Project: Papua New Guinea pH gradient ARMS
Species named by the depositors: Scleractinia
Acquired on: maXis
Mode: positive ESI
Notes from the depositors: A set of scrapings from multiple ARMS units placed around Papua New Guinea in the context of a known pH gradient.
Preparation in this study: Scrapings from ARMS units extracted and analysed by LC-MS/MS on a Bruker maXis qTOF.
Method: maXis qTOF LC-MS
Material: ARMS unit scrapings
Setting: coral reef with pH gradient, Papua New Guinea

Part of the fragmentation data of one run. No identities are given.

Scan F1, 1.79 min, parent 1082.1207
++++ (over 70%): 161.1063 | +++ (30 to 70%): 144.0808 | ++ (10 to 30%): 145.0828 / 158.0593 / 162.1093 / 163.1208 / 994.3411 / 1042.9285 / 1056.9347 | + (up to 10%): 897.2720 / 910.6991 / 922.0250 / 962.7292

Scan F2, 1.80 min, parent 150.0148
++++ (over 70%): 135.1048 | ++ (10 to 30%): 82.1021 / 104.0075 / 106.0040 / 110.0081 / 117.9598 / 120.9419 / 124.0187 / 132.0023 / 136.0781 / 136.1071 | + (up to 10%): 110.9808 / 119.0735 / 120.0811 / 128.0189 / 134.0912

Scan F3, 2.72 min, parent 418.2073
++++ (over 70%): 187.1452 | +++ (30 to 70%): 259.0913 | ++ (10 to 30%): 101.0654 / 129.1001 / 136.0631 / 143.1130 / 152.0649 / 182.0398 / 188.1451 / 189.9923 / 216.0938 / 216.1372 / 227.1708 / 230.1228 / 234.1456 / 240.1364 / 269.1169 / 270.0645 / 276.0827 / 336.9540 / 359.8671 / 388.1336 / 397.1535 / 410.0955 | + (up to 10%): 112.0527 / 144.1205 / 148.0619 / 215.1420 / 248.0696 / 275.0981 / 287.0994 / 355.1597 / 356.1167 / 372.1570 / 373.1751 / 403.8925

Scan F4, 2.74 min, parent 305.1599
++++ (over 70%): 305.1564 | +++ (30 to 70%): 147.0121 | ++ (10 to 30%): 110.0373 / 110.0728 / 119.0887 / 151.0212 / 157.0776 / 164.8794 / 245.0539 | + (up to 10%): 98.0924 / 98.9517 / 112.0885 / 113.0260 / 114.9809 / 121.0645 / 127.0378 / 133.0975 / 136.9734 / 147.1189 / 152.0526 / 154.9398 / 156.9255 / 158.0143 / 161.1013 / 165.0686 / 168.9443 / 169.0633 / 182.0236 / 192.1572 / 234.9053 / 237.9317 / 238.9027 / 247.9849 / 280.0150 / 289.9964 / 292.1831

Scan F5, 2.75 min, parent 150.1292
++++ (over 70%): 135.1039 | +++ (30 to 70%): 134.0965 | ++ (10 to 30%): 104.0075 / 107.0722 / 118.0670 / 120.0810 / 136.1104 | + (up to 10%): 93.0671 / 110.9746 / 116.9311

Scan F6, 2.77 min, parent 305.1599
++++ (over 70%): 305.1573 | +++ (30 to 70%): 147.0115 | ++ (10 to 30%): 113.0218 / 126.0617 | + (up to 10%): 109.9873 / 112.0843 / 127.0603 / 129.0014 / 129.1044 / 130.0455 / 134.9384 / 139.0262 / 142.0318 / 143.0035 / 148.0135 / 153.1072 / 155.0844 / 158.0594 / 159.0191 / 161.9614 / 174.0551 / 185.0515 / 185.1056 / 186.0979 / 196.8534 / 204.0324 / 209.0288 / 210.0948 / 214.0828 / 231.0355 / 241.8773 / 247.9724 / 248.0696 / 254.1370 / 257.1504 / 279.1200

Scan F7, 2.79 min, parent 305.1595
++++ (over 70%): 305.1574 | ++ (10 to 30%): 147.0105 | + (up to 10%): 96.0845 / 115.0259 / 117.0625 / 124.0987 / 126.0596 / 127.0290 / 129.1032 / 134.0568 / 136.0644 / 136.9317 / 138.0588 / 138.1149 / 144.0097 / 146.1046 / 150.0105 / 154.0618 / 155.0763 / 158.9490 / 160.0927 / 163.0524 / 165.0483 / 167.0152 / 171.0749 / 172.9516 / 173.0693 / 174.8965 / 192.0278 / 213.0302 / 215.1384 / 222.9880 / 234.9270 / 244.9178 / 264.1063 / 303.1741

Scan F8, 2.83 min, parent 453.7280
++++ (over 70%): 187.1446 | ++ (10 to 30%): 129.1038 / 188.1449 / 240.1369 / 259.0903 | + (up to 10%): 103.0963 / 128.0336 / 130.1092 / 143.1190 / 153.0459 / 156.0593 / 201.1208 / 215.1379 / 221.1109 / 227.2581 / 229.1188 / 231.0948 / 243.1917 / 303.0911 / 305.1843 / 306.1920 / 329.1278 / 335.0757 / 345.0504 / 346.6826 / 373.1794 / 381.4053 / 382.9499 / 388.1437 / 394.7818 / 405.1578 / 412.1862 / 422.9384 / 434.2245 / 434.8783 / 435.2353

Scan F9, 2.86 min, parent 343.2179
++++ (over 70%): 129.1028 / 186.1218 | +++ (30 to 70%): 162.0526 / 252.1422 / 257.1695 / 281.2005 / 327.1302 | ++ (10 to 30%): 113.9844 / 129.1235 / 144.1218 / 157.1327 / 159.0844 / 163.0752 / 173.0955 / 178.0834 / 183.1495 / 188.1124 / 202.1237 / 211.1432 / 212.1354 / 225.1774 / 241.1474 / 241.1773 / 244.1141 / 252.0632 / 268.1662 / 273.1672 / 276.6947 / 281.0017 / 282.6956 / 283.1542 / 290.1762 / 290.6917 / 298.2251 / 324.1674 / 338.0362

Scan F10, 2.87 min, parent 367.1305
++++ (over 70%): 321.1223 | +++ (30 to 70%): 322.1233 | ++ (10 to 30%): 101.1094 / 116.0697 / 127.0326 / 130.0682 / 145.0156 / 147.0731 / 157.0951 / 171.0618 / 213.1084 / 224.0441 / 232.1410 / 249.9255 / 251.0810 / 260.2136 / 277.0928 / 278.1201 / 279.1033 / 289.9898 / 304.0789 / 307.1454 / 308.0969 / 314.1064 / 319.0104 / 338.1459 / 347.1763 / 359.2406 / 365.1786 | + (up to 10%): 169.1384 / 173.1347 / 226.1461 / 227.1115 / 238.0607 / 265.8652 / 306.2379

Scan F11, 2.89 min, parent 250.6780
++++ (over 70%): 199.1444 | ++ (10 to 30%): 97.9900 / 99.9880 / 116.1057 / 119.0670 / 120.0812 / 125.0738 / 128.0988 / 130.0610 / 140.9216 / 145.0216 / 156.1139 / 158.0622 / 166.9401 / 176.0879 / 176.9367 / 181.0557 / 181.1307 / 186.0898 / 186.9433 / 190.9839 / 200.1463 / 200.9513 / 205.9386 / 209.9564 / 210.9553 / 212.9719 / 227.1401 / 228.1557 / 228.9542 / 229.9901 / 230.9599 / 232.1501 / 234.9360 / 244.1658 / 248.1261

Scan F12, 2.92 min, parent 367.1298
++++ (over 70%): 277.0945 | +++ (30 to 70%): 189.0390 / 207.0547 / 233.0714 / 347.1630 | ++ (10 to 30%): 102.0579 / 110.0709 / 127.0345 / 129.0987 / 135.1166 / 146.8875 / 155.1185 / 156.0618 / 157.0454 / 163.0268 / 169.0480 / 170.0950 / 173.0380 / 175.0702 / 175.1229 / 184.0729 / 186.1117 / 187.0496 / 188.0689 / 192.9556 / 231.0509 / 235.0795 / 251.0823 / 259.0946 / 265.0775 / 273.1017 / 309.1216 / 321.1149 / 341.2420 / 357.0603 / 365.2103
